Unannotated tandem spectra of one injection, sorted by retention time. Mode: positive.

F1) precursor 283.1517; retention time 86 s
283.152/1.00
240.087/0.03
184.108/0.03
166.098/0.06
164.921/0.06
121.101/0.03
105.138/0.03
93.924/0.03
89.060/0.04
87.044/0.04
81.070/0.03
72.081/0.03
70.065/0.06
52.960/0.03

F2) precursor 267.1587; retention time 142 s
267.158/1.00
251.176/0.40
249.149/0.48
231.138/0.32
209.117/0.73
191.107/0.39
189.128/0.30
173.097/0.54
167.107/0.36
149.096/0.36
145.101/0.34
141.091/0.29
136.076/0.29
133.102/0.29
123.081/0.53
121.101/0.41
121.065/0.34
111.081/0.40
109.065/0.65
105.070/0.35
101.060/0.33
99.044/0.40
95.049/0.42
93.070/0.40
86.097/0.32
84.081/0.29
81.070/0.44
70.065/0.30

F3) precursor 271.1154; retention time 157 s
271.115/1.00
244.097/0.11
237.112/0.08
235.133/0.08
219.102/0.10
193.123/0.07
177.091/0.06
159.081/0.06
153.091/0.06
135.081/0.09
133.101/0.09
127.076/0.10
125.096/0.07
123.081/0.07
111.081/0.06
111.044/0.06
109.065/0.09
107.086/0.07
105.070/0.06
99.044/0.09
95.086/0.07
95.049/0.06
93.070/0.07
86.096/0.06
83.049/0.09
81.070/0.06
71.049/0.06
70.065/0.07

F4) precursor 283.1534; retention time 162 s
283.152/1.00
265.142/0.31
225.112/0.28
189.091/0.13
179.107/0.13
165.091/0.14
153.091/0.11
149.060/0.12
139.076/0.13
137.097/0.12
135.081/0.11
125.096/0.17
123.081/0.17
123.042/0.17
121.101/0.12
119.086/0.14
109.065/0.14
107.086/0.15
105.070/0.13
101.060/0.11
99.044/0.30
97.065/0.16
95.086/0.19
95.049/0.31
93.070/0.17
89.060/0.19
71.049/0.12
70.065/0.18

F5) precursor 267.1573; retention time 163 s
267.157/1.00
249.148/0.04
249.110/0.04
231.138/0.03
209.117/0.02
205.122/0.02
191.107/0.03
189.128/0.03
167.107/0.03
149.096/0.03
147.117/0.02
145.101/0.03
135.081/0.03
131.086/0.02
123.081/0.03
121.101/0.03
109.065/0.04
107.086/0.03
101.060/0.04
100.076/0.03
99.044/0.04
97.065/0.02
95.086/0.03
93.070/0.03
85.065/0.03
81.070/0.03
72.081/0.05
59.050/0.05

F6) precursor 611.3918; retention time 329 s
611.392/1.00
511.341/0.16
359.776/0.06
341.207/0.11
339.191/0.06
236.908/0.05
234.858/0.05
196.839/0.06
191.897/0.05
186.138/0.05
126.106/0.04
121.065/0.05
105.852/0.04
105.070/0.05
91.889/0.07
89.060/0.13
67.932/0.05
65.983/0.05

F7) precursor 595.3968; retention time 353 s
595.397/1.00
552.351/0.06
495.344/0.10
428.991/0.04
423.662/0.04
397.270/0.04
292.146/0.04
211.925/0.04
210.270/0.04
183.090/0.04
180.102/0.04
166.086/0.06
163.075/0.06
149.060/0.06
129.840/0.04
123.042/0.08
121.102/0.05
115.003/0.04
105.033/0.07
94.057/0.04
91.888/0.05
89.060/0.08
88.937/0.03
78.888/0.04
57.070/0.04

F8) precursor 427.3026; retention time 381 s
427.303/1.00
394.902/0.06
386.181/0.12
385.179/0.09
287.337/0.06
277.909/0.05
207.177/0.06
149.096/0.08
123.042/0.10
103.911/0.05
81.070/0.06
74.042/0.05
51.040/0.04

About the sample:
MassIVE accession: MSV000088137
